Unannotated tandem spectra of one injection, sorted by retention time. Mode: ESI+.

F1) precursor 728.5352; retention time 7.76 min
377.2664:100 184.0728:37 378.2678:14 377.3230:9 401.2563:9 183.0414:7 350.2111:6 347.2165:6 337.2675:6 350.1832:6 227.1328:6 345.2619:5 347.2738:5 349.2460:5 357.2779:5 726.5197:5

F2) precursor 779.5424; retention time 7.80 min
401.2656:100 184.0729:98 402.2694:18 425.2632:6 182.0783:6 183.0878:3 427.2800:3

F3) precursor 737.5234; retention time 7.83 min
378.2680:100 379.2712:76 377.2653:46 263.2353:40 380.2725:24 409.2047:24 245.2247:22 411.2014:15 337.2724:11 335.1624:11 384.2578:10 410.2048:9 122.0267:9 264.2355:6 355.2808:6 413.1981:6 246.2336:5 383.2473:4 184.0752:4 313.0947:4 408.2029:4 414.2086:3 379.2107:3

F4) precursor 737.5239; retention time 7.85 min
378.2687:100 377.2667:66 379.2722:55 263.2352:31 409.2010:22 380.2730:17 184.0717:11 411.2054:11 245.2271:9 335.1667:8 412.2076:8 337.2740:7 413.1955:7 410.2006:6 408.2037:6 264.2397:5 135.1157:5 313.0939:4 122.0285:4 384.2481:4 246.2291:4

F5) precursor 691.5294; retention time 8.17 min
691.5261:100 363.2864:15 313.2737:14 453.3015:10 239.2380:10 360.2572:10 122.0244:7 184.0766:6 380.2618:6 314.2764:6 405.2219:5 95.0888:4 109.1052:4 464.2342:4 137.1157:4 104.0988:4 387.1739:4 124.0252:4 251.0486:4 333.2301:3 362.2166:3 347.1548:3 240.2405:3 113.1329:3 358.2873:3

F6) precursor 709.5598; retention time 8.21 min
353.2625:100 379.2782:75 354.2654:20 380.2819:18 377.2631:3

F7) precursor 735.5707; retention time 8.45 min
379.2797:100 184.0726:90 377.2648:34 380.2851:18 378.2659:11 185.0778:4

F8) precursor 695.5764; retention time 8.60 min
379.2805:100 339.2868:96 377.2641:48 340.2941:26 380.2748:19 380.3009:16 381.2881:8 337.2684:7 223.1158:6 372.1732:6 225.1773:5 598.4850:5 293.2477:5 336.2538:5

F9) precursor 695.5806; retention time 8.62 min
339.2871:100 379.2813:76 377.2633:56 340.2869:52 378.2645:24 380.2879:12 622.0205:7 381.1929:6 184.0637:5 323.3623:5 381.2910:4

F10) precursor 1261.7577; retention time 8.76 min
366.1389:100 204.0871:18 367.1449:18 368.1426:6 186.0745:5 184.0724:4 366.0746:3 808.5954:3

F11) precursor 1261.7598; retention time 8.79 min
366.1387:100 204.0854:19 367.1410:16 186.0746:6

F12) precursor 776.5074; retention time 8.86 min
184.0714:100 146.9820:69 597.4865:42 126.0211:33 721.4741:22 575.5074:16 462.2719:14 355.2726:12 480.2718:10 497.2585:8 481.2843:8 302.1363:8 423.3429:8 127.0211:8 330.1820:7 185.0824:7 239.2494:7 189.1692:7 95.1153:7 149.1378:7 193.1597:6 377.2727:6 385.2410:6 575.7156:6 524.3134:6 339.2841:6 342.1703:6 772.5607:6

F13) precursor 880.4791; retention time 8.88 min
305.9804:100 880.4720:27 306.9820:24 283.9995:14 576.5043:9 580.2582:9 305.9244:8 688.5714:8 622.4835:8 184.0707:8 286.0060:8 689.5879:7 306.9025:7 265.2533:7 575.4953:7 312.9105:6 604.5380:6 303.9646:6 359.0085:6 750.5940:5

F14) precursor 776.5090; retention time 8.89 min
184.0729:100 146.9824:68 721.4710:29 126.0234:26 597.4890:24 480.2830:20 575.5016:17 337.2560:17 462.2630:17 145.1042:10 338.2554:9 355.2753:8 86.0963:8 499.3002:7 184.0059:7 339.2981:7 146.9539:6 185.0780:6 450.2739:6 300.1226:6 551.3310:6 109.0424:5 303.9862:5 208.0555:5 274.1859:5 356.2550:5 339.2624:5 386.2667:5

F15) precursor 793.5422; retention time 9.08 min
184.0725:100 185.0747:18 146.9821:14 480.2773:14 462.2665:11 337.2707:8 126.0218:7 788.6100:6 338.2746:5 339.2877:5 463.2702:5 457.2336:5 789.6115:5 186.0788:4 605.5381:4 481.2806:3 604.5306:3 787.6128:3

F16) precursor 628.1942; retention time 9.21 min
355.0667:100 223.0634:73 299.0626:63 285.0080:37 356.0703:32 359.0264:23 225.0427:21 357.0649:20 281.0499:20 224.0609:19 341.0138:14 286.0058:13 371.1039:13 429.0792:11 297.0818:10 355.0182:9 303.0168:9 300.0574:9 221.0872:8 372.0952:7 358.0665:7 226.0581:6 266.9962:6 343.0163:6 446.1229:5 268.9868:5 445.1169:5 150.0460:5

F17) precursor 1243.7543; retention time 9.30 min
366.1394:100 204.0868:22 367.1442:15 187.0721:5 368.1396:5 186.0824:4 366.0643:3

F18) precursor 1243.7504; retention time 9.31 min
366.1394:100 204.0872:22 367.1418:14 186.0768:9 780.5455:3

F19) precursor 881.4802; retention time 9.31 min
305.9834:100 285.9908:22 881.4905:21 283.9974:14 184.0723:13 603.5223:13 283.0236:9 306.9785:8 284.9947:7 601.5057:7 268.0119:7 303.9875:6 269.0023:6 304.9808:6 269.9907:6 340.2625:6 588.2705:6 239.2480:5 625.3284:5 639.5670:5 716.3743:5

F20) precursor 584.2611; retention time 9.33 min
299.1379:100 286.1285:34 300.1421:23 227.1184:7 287.1335:7 271.1072:5 271.1432:4 213.0990:4

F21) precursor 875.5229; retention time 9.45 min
283.9981:100 268.0036:69 575.4978:35 184.0731:31 305.9820:28 322.0146:21 285.0020:17 576.5057:12 562.2554:10 578.2419:9 303.9872:7 321.9660:7 575.4375:7 283.9542:7 426.2639:7 282.9845:6 323.0143:6 133.0887:6 282.0036:6 577.5257:6 281.9836:6 504.3345:5 104.1069:5 521.2159:5 584.2474:5 840.5402:5 321.3975:5 334.8213:5

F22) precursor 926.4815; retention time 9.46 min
184.0730:100 305.9824:12 337.2754:12 283.9982:11 758.5713:8 267.9989:8 324.9996:8 185.0921:8 325.0368:6 759.5721:6 459.1161:5 780.5363:5 193.1218:5 185.0762:5

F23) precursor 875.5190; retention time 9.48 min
283.9963:100 268.0034:51 575.4995:16 322.0225:16 184.0737:12 854.4532:10 282.0062:8 426.2601:8 266.0087:8 576.5120:7 562.2583:7 461.1422:7 269.0093:6 305.9956:6 506.2141:6 560.2477:6 584.2380:6 622.4691:6 303.9884:5 104.1069:5 282.9991:5 506.2434:5 841.4750:5 520.2001:5 573.4703:5 740.3953:5 478.3244:5 840.4677:5

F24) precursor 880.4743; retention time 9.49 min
305.9800:100 283.9936:25 880.4767:16 306.9796:11 268.0020:9 576.5035:6 269.9999:6 263.2350:4 577.5025:3 599.5001:3 339.2829:3 575.5026:3

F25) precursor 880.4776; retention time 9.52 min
305.9816:100 880.4854:47 283.9957:35 306.9787:27 268.0056:19 285.0008:13 269.0092:12 322.0115:11 576.5060:10 303.9878:10 601.5215:8 105.1113:7 289.9577:7 288.9824:6 81.0715:6 562.2554:6 575.4874:6 857.4664:6 561.2587:6 406.3365:6 577.5131:6 578.5157:6 507.2316:5 603.5240:5 269.9987:5 307.9792:5 324.0217:5 286.0015:5

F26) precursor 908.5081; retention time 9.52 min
305.9806:100 306.9833:21 303.9881:14 307.9774:12 283.0143:11 904.4769:10 283.9969:10 908.5023:9 286.0026:8 906.4667:8 604.5358:7 104.1077:7 341.2978:7 610.2195:7 544.3254:7 241.1115:6 267.9996:6 267.9735:6 780.5493:6 177.1087:5 184.0832:5 503.2212:5 310.1501:5

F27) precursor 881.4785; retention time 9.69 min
305.9810:100 881.4743:24 284.0029:21 603.5336:12 267.9865:10 268.0067:10 306.9780:10 284.9971:7 324.0287:6 86.0985:6 600.5148:6 266.9953:6 563.2640:6 305.8977:5 307.9756:5 556.5283:5 323.0108:5 288.9749:5 322.0027:5 104.1051:5 281.9746:5 287.0070:5 538.5206:5 461.1060:5 539.5140:5 562.2495:4 780.5532:4 285.9848:4

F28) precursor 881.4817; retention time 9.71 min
305.9781:100 283.9958:23 306.9833:16 268.0015:15 881.4790:13 307.9808:10 284.9969:8 303.9943:7 556.5266:7 184.0706:7 577.5236:6 611.1827:5 230.9094:4 398.1455:4 357.2581:4 86.0960:4 119.0648:4 504.2116:4 590.9113:4 288.9784:4

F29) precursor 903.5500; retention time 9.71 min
283.9991:100 305.9791:57 268.0050:36 285.0001:32 588.2884:18 322.0088:13 341.3067:11 265.9866:11 506.2299:10 269.0083:10 586.2402:9 563.2510:9 603.5205:9 323.0087:8 584.2457:8 270.0042:8 599.5004:8 435.1217:8 869.5096:8 599.4296:7 602.2514:7 267.0871:7 627.5428:7 550.2524:7 498.8968:6 532.2618:6 545.9605:6 601.4925:6

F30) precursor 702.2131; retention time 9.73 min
355.0706:100 223.0621:54 359.0270:36 299.0610:34 356.0684:29 357.0677:20 184.0725:19 285.0044:18 341.0176:17 429.0894:16 225.0436:13 167.0547:12 371.0997:11 297.0811:11 281.0500:11 300.0582:10 430.0862:9 224.0609:9 266.9993:9 373.0922:8 361.0321:7 445.1153:7 342.0166:7 286.0112:6 360.0291:6 301.0570:6 287.0115:6 372.0945:6

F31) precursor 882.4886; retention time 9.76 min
305.9779:100 306.9793:37 283.9965:29 880.4670:15 184.0715:13 268.0022:10 601.5154:8 281.9784:8 285.0026:8 307.9763:8 283.0196:7 588.2769:7 104.1059:7 377.1461:7 303.9810:6 123.1141:6 264.2263:6 266.0049:6 562.2563:6 286.8115:5 172.1080:5 560.2659:5 339.1432:5 520.1260:5 596.2668:5

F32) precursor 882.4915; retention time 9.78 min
305.9805:100 284.0015:16 880.4764:13 307.9849:12 284.9999:12 268.0015:11 269.0009:9 306.9801:9 578.5259:9 270.0081:8 562.2496:6 303.9781:6 286.0087:6 322.0157:6 146.9797:6 395.3197:5 603.5416:5 283.0228:5 601.5238:5 426.2071:4 587.4487:4 627.5378:4

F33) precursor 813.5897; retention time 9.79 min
184.0729:100 810.5906:20 117.0918:11 811.5992:11 185.0729:10 175.1315:8 115.0748:7 233.1788:7 176.1384:6 810.5081:5 157.1241:5 234.1762:4 251.1565:4 235.1647:3 86.0974:3

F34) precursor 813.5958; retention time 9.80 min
184.0721:100 117.0913:21 810.5872:13 233.1716:10 811.5851:8 811.6229:7 245.1753:6 173.1143:5 809.5762:4 155.0981:4 349.2875:4 291.2203:4 115.0759:4 363.2765:4 628.5488:4 505.3401:3 161.1441:3 447.2869:3 311.2314:3 193.1450:3 157.1279:3 384.2564:3

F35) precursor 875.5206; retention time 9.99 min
283.9958:100 268.0018:50 284.9951:27 184.0736:26 322.0153:25 575.5064:19 584.2488:15 576.5209:12 577.5253:12 270.0077:12 104.1092:12 506.2320:11 576.1771:11 562.1912:10 562.2530:10 305.9783:9 268.9955:9 580.1932:8 575.4434:7 587.2235:7 532.2668:7 544.1772:7 285.9880:7 267.9342:6 539.2891:6 125.1332:5 155.1810:5 339.3060:5

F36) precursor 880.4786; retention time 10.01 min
305.9827:100 284.0000:25 880.4683:21 268.0015:16 306.9769:13 322.0149:12 303.9832:11 268.9948:9 281.9845:7 578.2018:7 544.1878:6 104.1075:6 285.9903:6 285.0001:5 576.4905:5 546.2100:5 184.0823:5 243.8853:5 109.1000:5 524.1344:5 307.9919:4 352.2615:4 259.0133:4 86.0998:4 562.2305:4 592.2327:4 263.2347:4 313.2723:4

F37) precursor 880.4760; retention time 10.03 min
305.9797:100 283.9995:22 268.0018:19 880.4795:13 184.0719:13 306.9814:10 575.4896:10 269.0017:9 286.0120:8 285.0047:7 544.1697:7 577.5091:6 307.9807:6 283.0100:6 563.1899:5 303.9925:5 579.2675:5 119.0864:5 584.1919:5 864.3997:4 649.4789:4 281.9837:4 524.1199:4 337.2818:4 544.2239:4 186.9981:3 197.0808:3 548.2392:3

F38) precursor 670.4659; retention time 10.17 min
119.0865:100 282.2790:12 135.0799:11 299.3061:11 385.2877:9 104.0609:8 281.2880:8 111.0425:7 120.0888:7 280.9199:6 129.0574:6 81.0712:6 145.0114:5 291.0873:5 293.2252:5

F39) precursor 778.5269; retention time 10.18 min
184.0724:100 146.9818:22 721.4780:12 462.2743:11 126.0242:10 480.2859:9 481.2853:9 299.0598:9 357.0709:9 355.0756:8 371.1015:8 372.1143:7 121.1042:7 597.4888:7 360.0297:6 361.0161:6 429.0881:6 463.2659:5 445.1160:5 598.4926:5 638.5614:5 337.2483:5 223.0645:5 221.2287:4 466.3784:4 300.0577:4 314.1422:4 263.2317:4

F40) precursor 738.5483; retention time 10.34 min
738.5478:100 184.0754:9 264.8459:2 484.3289:2 317.2542:2 132.1048:2 361.2781:2 207.1327:2 185.0757:1 166.9197:1

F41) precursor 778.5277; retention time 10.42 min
184.0729:100 146.9796:23 597.4839:12 721.4781:10 337.2636:9 142.9339:7 372.0913:7 480.2780:7 462.2784:6 319.1904:6 149.0193:6 355.0764:5 126.0054:5 638.5513:5 406.3198:4 133.1035:4 223.9949:4 575.4831:4 163.9100:4 481.2866:4 185.0746:4 343.0171:4 430.1005:4

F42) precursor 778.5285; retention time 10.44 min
184.0735:100 146.9809:19 126.0234:17 462.2619:11 264.2703:10 597.4778:8 371.0942:7 721.4903:7 239.2437:5 346.9751:5 480.2715:5 79.0434:5 167.0531:5 233.0662:5 337.2581:5 360.0305:5 370.3450:5 500.3081:5 385.2707:4 297.0843:4 307.2985:4 355.0704:4 598.4802:4 351.2300:4 464.2845:4 175.1552:4 480.2491:4 775.5090:4

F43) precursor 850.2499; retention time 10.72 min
355.0681:100 371.0981:56 223.0640:34 357.0643:31 359.0269:29 142.9400:28 299.0638:27 429.0848:27 356.0785:26 445.1239:26 372.1010:23 285.0079:21 373.0990:20 360.0257:16 297.0854:16 281.0482:14 286.0122:11 225.0335:10 341.0142:10 361.0275:10 431.0920:10 373.0740:10 196.8650:9 358.9860:8 240.0923:8 301.0583:8 415.0447:8 781.5684:7

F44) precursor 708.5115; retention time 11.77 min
551.3300:100 607.3926:92 495.2682:80 663.4559:57 608.3965:38 552.3326:37 664.4603:29 496.2692:23 609.3987:10 439.2034:9 553.3369:8 665.4692:7 497.2721:4

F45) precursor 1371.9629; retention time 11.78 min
708.5153:100 709.5135:63 664.4450:21 663.4623:20 710.5169:12 708.4181:7 665.4944:4 705.2069:4

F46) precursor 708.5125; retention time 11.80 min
551.3278:100 607.3906:90 495.2656:75 663.4545:58 608.3959:35 552.3321:34 664.4580:28 496.2693:22 439.2066:9 553.3348:6 609.3958:6 665.4591:5 497.2726:4 708.5144:3

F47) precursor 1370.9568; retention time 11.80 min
708.5119:100 709.5145:76 663.4545:32 664.4657:10 663.3973:9 710.4962:6 607.4058:5

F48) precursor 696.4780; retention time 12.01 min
560.4992:100 561.5070:26 653.3212:23 655.3176:16 654.3495:9 562.4957:8 562.5267:7 656.2994:7 406.6640:6 561.4101:5

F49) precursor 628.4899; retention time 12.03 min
560.5012:100 561.5047:43 562.5049:21 326.9807:6 625.3289:5 562.4619:5

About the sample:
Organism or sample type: Mus musculus
MS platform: maXis
Background: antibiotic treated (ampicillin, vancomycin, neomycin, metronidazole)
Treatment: gavage of Taurocholic acid
Method: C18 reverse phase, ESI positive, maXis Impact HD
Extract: methanol-water (7:3)
Material: duodenum
Health: healthy
Title: Antibiotic Mice All Tissue
Accession: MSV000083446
